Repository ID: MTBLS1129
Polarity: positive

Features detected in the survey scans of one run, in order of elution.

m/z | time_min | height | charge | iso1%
149.058 | 3.62 | 1.6e4 | - | -
486.610 | 3.62 | 1.1e4 | 3 | 74
459.924 | 3.62 | 9.8e3 | - | -
118.064 | 3.62 | 8.4e3 | - | -
454.599 | 3.62 | 8.2e3 | 3 | 63
469.256 | 3.62 | 7.5e3 | - | -
687.701 | 3.62 | 7.0e3 | - | -
199.129 | 3.62 | 6.6e3 | - | -
255.942 | 3.63 | 1.1e4 | - | -
697.902 | 3.63 | 9.4e3 | - | -
239.966 | 3.63 | 7.7e3 | - | -
469.269 | 3.64 | 7.0e3 | - | -
711.923 | 3.64 | 1.1e5 | 2 | 63
473.300 | 3.64 | 8.4e4 | 3 | 70
474.950 | 3.64 | 4.3e4 | 3 | 70
482.276 | 3.64 | 4.2e4 | - | -
480.274 | 3.64 | 3.3e4 | - | -
700.932 | 3.64 | 2.4e4 | 2 | 71
467.955 | 3.64 | 2.3e4 | - | -
714.400 | 3.64 | 2.3e4 | 2 | 68
481.925 | 3.64 | 1.9e4 | - | -
719.907 | 3.64 | 9.7e3 | 2 | 72
468.291 | 3.64 | 9.6e3 | - | -
482.946 | 3.64 | 9.3e3 | - | -
474.595 | 3.64 | 9.2e3 | - | -
502.936 | 3.64 | 8.7e3 | 3 | 68
483.928 | 3.64 | 8.4e3 | - | -
462.280 | 3.64 | 7.7e3 | - | -
701.931 | 3.64 | 6.7e3 | - | -
501.283 | 3.65 | 1.2e4 | 3 | 81
198.185 | 3.65 | 3.1e4 | - | -
733.936 | 3.66 | 9.7e4 | 2 | 72
487.974 | 3.66 | 8.6e4 | 3 | 70
496.956 | 3.66 | 4.9e4 | 1 | 8
489.628 | 3.66 | 4.9e4 | 3 | 62
494.950 | 3.66 | 3.4e4 | - | -
736.413 | 3.66 | 2.1e4 | 2 | 72
722.946 | 3.66 | 1.9e4 | - | -
496.600 | 3.66 | 1.9e4 | - | -
494.653 | 3.66 | 1.7e4 | - | -
515.962 | 3.66 | 1.5e4 | 3 | 76
476.622 | 3.66 | 1.2e4 | 3 | 77
517.612 | 3.66 | 1.0e4 | - | -
741.922 | 3.66 | 9.4e3 | 2 | 72
483.949 | 3.66 | 8.3e3 | - | -
500.629 | 3.66 | 8.3e3 | 3 | 64
459.303 | 3.67 | 8.4e3 | 2 | 48
755.949 | 3.68 | 9.6e4 | 2 | 69
504.301 | 3.68 | 4.4e4 | 3 | 66
509.625 | 3.68 | 3.0e4 | - | -
758.427 | 3.68 | 2.2e4 | 2 | 71
511.278 | 3.68 | 1.8e4 | - | -
744.958 | 3.68 | 1.5e4 | 2 | 73
491.296 | 3.68 | 1.5e4 | 3 | 67
497.638 | 3.68 | 1.4e4 | - | -
763.937 | 3.68 | 9.9e3 | 2 | 67
515.303 | 3.68 | 8.8e3 | 3 | 82
503.949 | 3.68 | 7.0e3 | - | -
516.950 | 3.68 | 6.9e3 | - | -
502.654 | 3.68 | 8.5e4 | 3 | 78
511.631 | 3.68 | 5.5e4 | - | -
530.637 | 3.68 | 1.7e4 | 3 | 76
532.289 | 3.68 | 1.0e4 | 3 | 71
513.620 | 3.68 | 7.1e3 | - | -
369.105 | 3.69 | 5.1e4 | 1 | 15
301.117 | 3.69 | 8.6e3 | - | -
329.113 | 3.69 | 8.4e3 | - | -
385.078 | 3.69 | 7.3e3 | - | -
517.326 | 3.70 | 8.9e4 | 3 | 70
777.961 | 3.70 | 8.4e4 | 2 | 73
518.975 | 3.70 | 4.3e4 | 3 | 69
524.301 | 3.70 | 3.0e4 | - | -
780.440 | 3.70 | 2.1e4 | 2 | 70
545.312 | 3.70 | 1.9e4 | 3 | 74
525.951 | 3.70 | 1.6e4 | - | -
505.972 | 3.70 | 1.5e4 | 3 | 77
546.963 | 3.70 | 1.2e4 | - | -
766.971 | 3.70 | 1.0e4 | - | -
481.316 | 3.70 | 9.7e3 | 2 | 45
785.951 | 3.70 | 9.3e3 | 2 | 74
528.292 | 3.70 | 9.2e3 | - | -
529.977 | 3.70 | 9.0e3 | 3 | 87
531.629 | 3.70 | 7.6e3 | - | -
518.620 | 3.70 | 7.5e3 | - | -
532.005 | 3.72 | 9.5e4 | 3 | 76
799.975 | 3.72 | 8.2e4 | 2 | 72
533.650 | 3.72 | 3.9e4 | 3 | 78
538.975 | 3.72 | 2.8e4 | - | -
802.455 | 3.72 | 2.0e4 | 2 | 71
520.647 | 3.72 | 1.8e4 | - | -
540.629 | 3.72 | 1.4e4 | - | -
544.653 | 3.72 | 1.1e4 | 3 | 71
561.637 | 3.72 | 1.1e4 | 3 | 82
546.305 | 3.72 | 8.6e3 | - | -
807.959 | 3.72 | 8.4e3 | 2 | 74
788.979 | 3.72 | 8.1e3 | - | -
533.298 | 3.72 | 7.4e3 | - | -
559.988 | 3.72 | 1.9e4 | 3 | 74
591.316 | 3.73 | 3.1e4 | 1 | 34
503.329 | 3.73 | 1.0e4 | - | -
821.989 | 3.73 | 8.5e4 | 2 | 71
535.325 | 3.73 | 1.9e4 | 3 | 90
559.324 | 3.73 | 1.1e4 | 3 | 93
546.679 | 3.74 | 8.9e4 | 3 | 75
548.326 | 3.74 | 3.6e4 | 3 | 91
553.652 | 3.74 | 2.6e4 | - | -
824.468 | 3.74 | 2.1e4 | 2 | 83
555.304 | 3.74 | 1.4e4 | - | -
576.649 | 3.74 | 1.0e4 | - | -
829.977 | 3.74 | 9.0e3 | 2 | 81
415.490 | 3.74 | 6.7e3 | 2 | 46
574.667 | 3.74 | 1.9e4 | 3 | 87
549.999 | 3.75 | 1.8e4 | 3 | 87
569.974 | 3.75 | 1.0e4 | - | -
575.658 | 3.75 | 9.8e3 | - | -
431.990 | 3.75 | 9.0e3 | - | -
852.489 | 3.75 | 7.0e3 | 2 | 60
561.353 | 3.75 | 8.0e4 | 3 | 87
570.334 | 3.75 | 7.6e4 | - | -
844.000 | 3.75 | 7.6e4 | 2 | 82
563.003 | 3.75 | 3.7e4 | 3 | 76
568.326 | 3.75 | 2.5e4 | - | -
846.480 | 3.75 | 2.2e4 | 2 | 82
572.322 | 3.75 | 1.2e4 | - | -
590.987 | 3.75 | 1.2e4 | - | -
574.006 | 3.75 | 1.2e4 | - | -
426.496 | 3.75 | 9.6e3 | - | -
525.342 | 3.75 | 9.4e3 | 2 | 54
430.754 | 3.75 | 8.8e3 | - | -
426.753 | 3.75 | 8.3e3 | - | -
431.007 | 3.75 | 7.5e3 | - | -
432.243 | 3.75 | 7.3e3 | - | -
855.534 | 3.75 | 6.7e3 | 2 | 74
130.966 | 3.76 | 2.0e4 | - | -
589.339 | 3.76 | 1.9e4 | 3 | 80
583.003 | 3.76 | 2.1e4 | - | -
590.338 | 3.76 | 1.0e4 | - | -
873.996 | 3.76 | 8.7e3 | 2 | 85
866.016 | 3.77 | 7.7e4 | 2 | 78
576.031 | 3.77 | 7.6e4 | 3 | 91
577.679 | 3.77 | 3.4e4 | 3 | 98
868.489 | 3.77 | 2.5e4 | 2 | 79
564.676 | 3.77 | 2.0e4 | 3 | 87
604.012 | 3.77 | 1.9e4 | 3 | 79
586.659 | 3.77 | 1.5e4 | - | -
442.017 | 3.77 | 1.5e4 | - | -
588.678 | 3.77 | 1.4e4 | 3 | 74
437.765 | 3.77 | 1.3e4 | 2 | 36
442.997 | 3.77 | 1.3e4 | - | -
441.758 | 3.77 | 1.2e4 | - | -
584.657 | 3.77 | 1.0e4 | - | -
442.272 | 3.77 | 1.0e4 | - | -
438.014 | 3.77 | 9.8e3 | - | -
437.503 | 3.77 | 9.5e3 | - | -
605.997 | 3.77 | 8.1e3 | - | -
239.966 | 3.77 | 7.5e3 | - | -
448.769 | 3.78 | 2.4e4 | 2 | 40
579.350 | 3.78 | 1.9e4 | 3 | 95
605.008 | 3.78 | 9.5e3 | - | -
590.702 | 3.78 | 7.6e4 | 1 | 11
888.026 | 3.78 | 7.2e4 | 2 | 81
591.373 | 3.78 | 3.2e4 | - | -
453.027 | 3.78 | 3.0e4 | 2 | 38
592.351 | 3.78 | 3.0e4 | 3 | 99
890.502 | 3.78 | 2.3e4 | 2 | 81
453.279 | 3.78 | 2.3e4 | - | -
454.265 | 3.78 | 2.1e4 | - | -
597.684 | 3.78 | 2.0e4 | - | -
449.020 | 3.78 | 2.0e4 | - | -
452.765 | 3.78 | 1.8e4 | - | -
454.002 | 3.78 | 1.8e4 | - | -
447.537 | 3.78 | 1.4e4 | - | -
619.021 | 3.78 | 1.4e4 | - | -
601.338 | 3.78 | 1.4e4 | - | -
448.509 | 3.78 | 1.3e4 | - | -
447.788 | 3.78 | 1.2e4 | - | -
451.791 | 3.78 | 1.2e4 | - | -
603.690 | 3.78 | 1.1e4 | - | -
452.042 | 3.78 | 8.7e3 | - | -
896.013 | 3.78 | 7.7e3 | 2 | 103
619.360 | 3.78 | 6.9e3 | 3 | 142
914.096 | 3.78 | 6.9e3 | - | -
255.942 | 3.79 | 1.2e4 | - | -
450.270 | 3.79 | 9.8e3 | - | -
599.331 | 3.79 | 8.4e3 | - | -
463.053 | 3.79 | 2.4e4 | - | -
463.775 | 3.79 | 2.2e4 | - | -
385.144 | 3.79 | 1.5e4 | - | -
614.000 | 3.79 | 7.6e3 | - | -
454.784 | 3.79 | 7.2e3 | - | -
605.380 | 3.80 | 6.8e4 | 3 | 96
910.039 | 3.80 | 6.8e4 | 2 | 82
464.033 | 3.80 | 4.9e4 | 2 | 37
464.288 | 3.80 | 3.7e4 | - | -
459.776 | 3.80 | 3.6e4 | 2 | 44
460.031 | 3.80 | 2.8e4 | - | -
462.800 | 3.80 | 2.8e4 | 2 | 47
607.029 | 3.80 | 2.6e4 | 3 | 96
458.794 | 3.80 | 2.3e4 | - | -
594.026 | 3.80 | 1.8e4 | 3 | 82
